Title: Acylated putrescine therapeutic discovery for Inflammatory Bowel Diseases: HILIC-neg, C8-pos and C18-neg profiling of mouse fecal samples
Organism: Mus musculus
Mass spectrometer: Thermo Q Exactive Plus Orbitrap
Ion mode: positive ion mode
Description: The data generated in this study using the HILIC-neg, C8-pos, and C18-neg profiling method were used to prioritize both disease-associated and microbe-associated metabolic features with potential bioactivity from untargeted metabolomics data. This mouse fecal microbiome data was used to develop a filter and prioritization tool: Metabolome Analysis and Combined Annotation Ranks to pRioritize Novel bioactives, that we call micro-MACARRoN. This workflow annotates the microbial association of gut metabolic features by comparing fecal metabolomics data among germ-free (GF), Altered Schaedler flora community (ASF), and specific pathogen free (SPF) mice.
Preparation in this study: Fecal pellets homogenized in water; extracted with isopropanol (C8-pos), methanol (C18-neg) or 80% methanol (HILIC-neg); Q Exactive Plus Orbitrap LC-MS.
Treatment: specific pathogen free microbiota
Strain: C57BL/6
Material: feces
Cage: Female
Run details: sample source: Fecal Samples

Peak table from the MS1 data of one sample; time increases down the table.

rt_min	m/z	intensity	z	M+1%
3.94	434.303	1.1e6	2	40
3.94	387.193	6.9e5	1	26
3.94	478.329	4.7e5	2	63
3.95	240.232	4.1e5	-	-
3.95	466.352	4.0e5	1	28
3.95	575.326	7.8e5	1	37
3.95	421.306	3.7e5	1	30
3.96	702.407	1.1e6	1	40
3.96	434.882	1.1e6	-	-
3.96	454.867	6.9e5	-	-
3.96	403.295	6.0e5	-	-
3.96	450.873	5.2e5	-	-
3.96	270.206	4.4e5	-	-
3.96	456.864	3.2e5	-	-
3.96	447.915	6.8e5	-	-
3.96	483.308	6.1e5	1	33
3.96	257.174	2.9e5	-	-
3.98	323.221	6.8e5	1	21
3.98	459.345	5.7e5	1	29
3.98	249.182	1.4e6	-	-
3.98	589.302	1.4e6	1	38
3.98	221.154	3.2e5	-	-
3.98	611.284	3.0e5	1	37
3.98	439.353	1.1e6	1	26
3.98	303.170	4.4e5	-	-
3.98	454.372	3.1e5	-	-
3.99	387.358	9.6e5	1	22
3.99	423.326	4.6e5	-	-
3.99	406.262	3.0e5	-	-
3.99	702.461	3.0e5	-	-
3.99	515.371	3.0e5	-	-
3.99	343.154	3.4e5	-	-
4.01	295.226	1.5e6	1	19
4.01	235.169	1.5e6	1	17
4.01	242.284	5.4e5	-	-
4.01	344.279	3.6e5	-	-
4.01	946.528	1.6e6	1	52
4.01	732.510	1.4e6	1	31
4.01	330.264	1.4e6	1	20
4.01	397.285	1.1e6	2	48
4.01	367.245	1.0e6	1	17
4.01	497.324	8.0e5	-	-
4.01	515.334	7.3e5	1	40
4.01	408.395	7.3e5	1	26
4.01	405.300	6.3e5	1	29
4.01	525.306	4.3e5	1	41
4.01	820.562	4.0e5	-	-
4.01	968.510	3.7e5	1	61
4.02	327.253	8.1e5	1	21
4.02	422.326	6.3e5	-	-
4.02	803.542	6.0e5	1	39
4.02	776.536	5.6e5	1	45
4.02	485.310	3.3e5	-	-
4.02	366.758	3.2e5	-	-
4.02	441.311	1.5e6	2	52
4.02	221.117	1.4e6	1	16
4.02	238.144	7.5e5	1	19
4.02	393.290	6.3e5	-	-
4.02	309.257	3.1e5	-	-
4.02	529.365	3.0e5	2	59
4.02	419.298	1.6e6	2	39
4.02	463.324	1.5e6	2	45
4.02	388.342	8.5e5	1	28
4.02	507.350	6.7e5	2	54
4.02	291.195	5.7e5	-	-
4.02	331.188	4.5e5	-	-
4.02	388.772	4.5e5	-	-
4.02	439.321	3.9e5	-	-
4.02	805.558	3.8e5	1	51
4.02	626.348	3.7e5	1	52
4.03	591.318	1.3e6	1	35
4.03	485.338	1.2e6	2	56
4.03	392.315	9.5e5	1	29
4.03	593.333	5.1e5	1	42
4.03	346.331	4.1e5	-	-
4.03	613.300	3.2e5	-	-
4.03	475.341	3.1e5	-	-
4.03	228.268	9.2e5	1	19
4.04	286.237	4.2e5	-	-
4.04	313.143	3.1e5	-	-
4.05	337.235	1.3e6	1	28
4.05	351.253	9.8e5	1	18
4.05	409.342	5.5e5	1	23
4.05	492.405	4.4e5	1	37
4.05	370.295	3.9e5	1	29
4.06	391.246	6.7e5	1	28
4.06	450.357	4.1e5	-	-
4.06	497.360	4.0e5	1	40
4.06	411.283	3.7e5	2	46
4.06	297.082	3.5e5	-	-
4.06	315.253	3.3e5	-	-
4.06	398.326	6.3e5	-	-
4.06	223.063	6.3e5	-	-
4.06	468.332	3.8e5	-	-
4.06	438.319	8.3e5	-	-
4.06	296.256	3.7e5	-	-
4.07	274.274	1.0e6	1	17
4.07	256.227	1.0e6	1	16
4.07	384.310	4.0e5	-	-
4.07	433.296	3.2e5	-	-
4.07	647.509	7.5e5	1	37
4.07	386.326	6.4e5	1	27
4.07	306.204	6.2e5	1	16
4.07	339.268	5.5e5	1	27
4.07	490.389	4.8e5	-	-
4.07	285.225	4.1e5	-	-
4.07	669.491	3.2e5	1	41
4.07	455.351	3.1e5	-	-
4.08	453.368	1.8e6	1	31
4.08	628.364	6.2e5	1	33
4.08	507.377	4.6e5	1	48
4.08	352.321	7.7e5	1	24
4.08	332.279	3.8e5	-	-
4.08	478.337	3.4e5	1	35
4.08	464.358	3.0e5	-	-
4.08	389.305	3.0e5	-	-
4.09	249.185	1.6e6	1	18
4.09	259.190	1.5e6	1	15
4.09	315.194	6.3e5	-	-
4.09	420.332	5.5e5	1	23
4.10	382.280	1.7e6	2	40
4.10	293.211	1.6e6	1	20
4.10	424.342	9.4e5	1	24
4.10	615.364	8.8e5	1	38
4.10	393.261	7.8e5	1	33
4.10	376.305	7.0e5	1	20
4.10	275.200	6.6e5	1	21
4.10	344.316	5.0e5	1	25
4.10	457.367	4.0e5	-	-
4.10	460.327	3.5e5	1	30
4.10	620.319	3.3e5	-	-
4.10	482.330	3.2e5	-	-
4.10	417.793	3.2e5	-	-
4.10	514.332	3.0e5	2	59
4.10	426.306	1.7e6	2	48
4.10	790.552	6.3e5	1	40
4.10	369.261	2.9e5	-	-
4.11	353.268	5.2e5	1	26
4.11	514.358	1.3e6	2	46
4.11	310.201	1.2e6	1	18
4.11	404.292	1.1e6	2	45
4.11	536.371	6.8e5	2	56
4.11	361.237	4.2e5	1	20
4.11	834.578	3.7e5	1	42
4.11	321.149	3.5e5	-	-
4.11	558.384	3.5e5	2	64
4.12	448.319	1.8e6	2	51
4.12	492.345	1.6e6	2	54
4.12	286.274	7.2e5	1	19
4.12	269.247	5.4e5	-	-
4.12	298.347	5.0e5	1	25
4.12	395.779	5.0e5	2	46
4.12	302.269	4.5e5	1	22
4.12	268.263	4.5e5	-	-
4.12	308.256	4.2e5	1	21
4.12	271.190	4.0e5	-	-
4.13	320.256	1.3e6	1	19
4.13	324.251	6.1e5	1	20
4.13	414.321	4.5e5	-	-
4.14	280.263	8.0e5	1	20
4.15	503.371	4.0e5	1	34
4.15	633.356	3.9e5	1	42
4.15	238.067	3.9e5	-	-
4.15	440.303	4.8e5	2	52
4.16	285.242	7.0e5	1	20
4.16	247.227	5.0e5	1	19
4.16	447.308	4.3e5	-	-
4.16	272.294	1.4e6	1	19
4.16	468.368	3.8e5	-	-
4.17	368.316	1.1e6	1	23
4.17	390.297	8.1e5	1	23
4.17	350.305	3.0e5	-	-
4.18	273.185	7.2e5	-	-
4.18	284.294	7.7e5	-	-
4.19	285.206	1.5e6	1	20
4.19	480.353	6.8e5	1	27
4.19	310.271	5.9e5	1	21
4.19	490.389	5.4e5	1	30
4.19	551.866	3.9e5	2	51
4.19	367.332	5.2e5	-	-
4.19	422.326	4.5e5	-	-
4.19	423.326	3.5e5	-	-
4.20	499.375	6.0e5	1	39
4.21	402.787	1.7e6	1	13
4.21	543.881	7.7e5	2	44
4.21	494.420	6.5e5	-	-
4.21	564.394	4.4e5	-	-
4.21	478.342	3.9e5	-	-
4.22	424.800	3.3e5	-	-
4.22	467.384	3.0e5	-	-
4.22	499.353	1.8e6	2	53
4.22	521.366	1.6e6	2	60
4.22	543.379	1.5e6	1	22
4.22	565.392	9.5e5	2	57
4.22	403.290	7.4e5	2	31
4.22	587.405	3.4e5	2	64
4.22	433.314	1.4e6	2	49
4.22	582.342	8.1e5	1	38
4.22	946.528	5.0e5	1	66
4.22	241.216	3.4e5	-	-
4.23	340.282	7.2e5	1	21
4.23	326.269	4.7e5	1	22
4.23	275.221	1.4e6	1	19
4.23	510.286	4.9e5	1	27
4.23	308.279	3.1e5	-	-
4.25	599.369	1.0e6	1	37
4.25	351.253	9.0e5	1	24
4.25	253.216	6.7e5	1	26
4.25	273.206	6.5e5	1	15
4.25	291.253	4.8e5	-	-
4.25	502.316	5.6e5	1	32
4.25	485.290	4.2e5	1	39
4.25	329.211	3.8e5	-	-
4.25	604.324	3.0e5	-	-
4.26	371.326	1.2e6	1	21
4.26	481.329	7.0e5	-	-
4.26	367.245	4.9e5	1	21
4.26	491.337	4.3e5	2	41
4.26	393.307	3.9e5	1	27
4.27	335.165	8.5e5	1	16
4.27	469.325	5.7e5	2	71
4.27	357.147	5.4e5	1	26
4.28	366.300	6.7e5	1	23
4.28	255.279	3.2e5	-	-
4.29	342.336	7.7e5	1	24
4.29	580.887	3.8e5	2	72
4.30	468.389	3.3e5	1	22
4.30	459.357	4.8e5	1	27
4.30	388.282	3.1e5	-	-
4.31	437.374	1.2e6	1	28
4.31	467.384	4.2e5	-	-
4.31	309.203	3.5e5	-	-
4.31	310.310	3.4e5	1	25
4.32	373.295	1.0e6	1	28
4.32	464.358	5.0e5	-	-
4.32	459.310	3.1e5	-	-
4.32	616.927	3.0e5	-	-
4.33	594.413	9.0e5	2	64
4.33	287.221	1.1e6	1	23
4.33	374.362	6.2e5	1	27
4.33	374.343	4.4e5	-	-
4.33	616.425	3.9e5	1	28
4.33	398.326	3.7e5	-	-
4.34	572.400	1.6e6	2	62
4.34	483.308	9.2e5	1	38
4.34	862.609	9.0e5	1	58
4.34	318.264	3.1e5	-	-
4.34	304.248	1.8e6	1	18
4.34	462.335	1.4e6	2	53
4.34	284.331	1.1e6	1	19
4.34	602.899	3.7e5	1	29
4.35	237.221	1.4e6	-	-
4.35	404.337	5.4e5	1	24
4.35	320.228	5.3e5	-	-
4.35	356.288	5.1e5	-	-
4.35	368.259	4.2e5	-	-
4.35	431.808	8.2e5	2	62
4.35	375.253	7.3e5	1	27
4.35	449.154	5.2e5	-	-
4.35	441.323	4.9e5	-	-
4.35	374.245	3.0e5	-	-
4.36	390.321	1.4e6	1	25
4.36	392.278	4.1e5	1	27
4.36	330.264	3.5e5	-	-
4.37	403.232	6.5e5	-	-
4.37	397.235	4.9e5	1	29
4.38	394.329	1.4e6	-	-
4.38	501.355	4.5e5	1	35
4.39	694.597	9.6e5	1	51
4.39	443.351	3.8e5	-	-
4.40	520.358	3.8e5	2	58
4.40	542.371	3.1e5	-	-
4.41	498.345	5.7e5	2	58
4.42	346.277	5.4e5	1	28
4.42	609.907	3.5e5	1	29
4.43	299.221	6.4e5	1	21
4.43	451.388	4.4e5	1	30
4.43	468.368	4.2e5	-	-
4.43	389.111	3.4e5	-	-
4.43	365.268	3.1e5	-	-
4.43	692.582	6.7e5	1	51
4.43	336.289	4.1e5	-	-
4.44	328.266	9.3e5	-	-
4.44	623.408	7.8e5	1	35
4.44	767.581	7.7e5	1	52
4.44	341.352	7.1e5	-	-
4.44	453.297	6.6e5	1	32
4.44	491.268	5.1e5	-	-
4.44	545.240	3.3e5	-	-
4.45	451.352	1.8e6	1	21
4.45	628.364	1.7e6	1	41
4.45	691.550	1.6e6	1	51
4.45	370.331	1.2e6	1	19
4.45	829.555	8.4e5	1	58
4.45	823.540	8.0e5	1	47
4.45	393.300	7.7e5	1	28
4.45	431.257	7.4e5	1	30
4.45	413.304	6.2e5	1	29
4.45	500.259	4.9e5	1	29
4.45	243.210	4.8e5	1	19
4.45	448.342	4.8e5	-	-
4.45	892.554	4.7e5	1	72
4.45	631.920	4.2e5	-	-
4.45	470.346	3.7e5	-	-
4.45	559.255	3.6e5	-	-
4.45	261.242	3.6e5	-	-
4.45	272.258	1.1e6	1	21
4.45	483.269	7.1e5	1	28
4.45	311.258	6.0e5	1	22
4.45	321.257	5.1e5	1	30
4.45	328.284	5.0e5	1	20
4.45	440.276	4.8e5	1	26
4.45	314.268	4.6e5	-	-
4.45	802.618	4.1e5	1	61
4.45	308.294	3.8e5	-	-
4.45	477.252	3.7e5	-	-
4.46	346.331	6.1e5	1	22
4.46	711.516	5.4e5	1	56
4.47	583.255	6.6e5	1	46
4.47	581.238	5.3e5	-	-
4.47	632.422	3.2e5	2	42
4.47	261.221	3.2e5	-	-
4.47	402.357	5.6e5	1	25
4.47	601.421	1.6e6	2	62
4.47	245.226	1.0e6	1	20
4.47	623.434	8.9e5	2	74
4.47	450.357	5.5e5	-	-
4.47	645.446	4.5e5	2	60
4.48	344.352	1.1e6	1	24
4.48	529.457	4.7e5	-	-
4.48	534.322	4.1e5	1	40
4.48	920.651	3.7e5	1	57
4.48	460.829	3.1e5	2	58
4.49	513.870	1.2e6	-	-
4.49	330.300	9.8e5	1	24
4.50	407.315	4.4e5	1	22
4.50	434.362	4.1e5	1	34
4.50	284.294	1.4e6	1	19
4.50	491.355	1.2e6	2	49
4.50	678.478	1.0e6	-	-
4.50	653.933	4.3e5	2	62
4.50	368.259	2.9e5	-	-
4.51	481.329	4.2e5	1	30
4.51	429.297	9.7e5	-	-
4.51	635.455	7.9e5	-	-
4.52	441.321	5.9e5	1	33
4.52	499.375	3.0e5	-	-
4.52	409.331	7.4e5	-	-
4.52	423.362	6.7e5	-	-
4.52	331.224	5.5e5	-	-
4.52	473.324	5.0e5	1	33
4.52	294.240	3.1e5	-	-
4.53	441.372	1.5e6	1	32
4.53	431.313	1.4e6	1	29
4.53	481.365	7.7e5	1	38
4.53	227.127	4.3e5	1	14
4.53	419.276	3.8e5	1	29
4.53	387.289	4.7e5	1	29
4.54	344.225	1.9e6	1	22
4.54	349.180	5.4e5	1	21
4.55	409.271	7.0e5	-	-
4.55	371.162	4.1e5	1	22
4.55	571.391	3.4e5	2	62
4.55	394.329	1.6e6	1	26
4.55	253.252	5.1e5	1	20
4.55	228.232	1.6e6	1	16
4.55	237.164	4.9e5	1	17
4.55	549.379	4.4e5	1	29
4.55	418.295	4.2e5	-	-
4.55	527.868	3.4e5	2	52
4.56	390.297	6.1e5	-	-
4.57	368.316	8.2e5	-	-
4.57	487.375	8.1e5	1	30
4.57	527.366	5.8e5	-	-
4.57	452.373	3.5e5	1	25
4.57	400.342	5.5e5	1	25
4.57	449.154	5.4e5	1	25
4.57	722.504	5.2e5	-	-
4.57	679.481	3.9e5	-	-
4.57	465.297	3.7e5	-	-
4.57	422.324	3.0e5	-	-
4.59	592.432	3.6e5	-	-
4.59	363.289	6.1e5	1	28
4.59	400.261	4.8e5	-	-
4.59	238.067	4.4e5	-	-
4.59	484.348	5.7e5	-	-
4.59	286.274	3.9e5	-	-
4.59	423.250	3.5e5	1	31
4.60	385.271	5.2e5	1	30
4.60	401.268	9.6e5	-	-
4.61	344.316	1.2e6	1	22
4.61	492.405	5.0e5	1	34
4.61	660.941	4.3e5	2	65
4.61	309.240	3.8e5	1	23
4.61	710.442	3.3e5	1	43
4.61	457.367	3.1e5	-	-
4.61	483.344	1.5e6	-	-
4.62	674.467	3.5e5	2	75
4.63	608.429	1.8e6	1	27
4.63	630.442	1.6e6	2	66
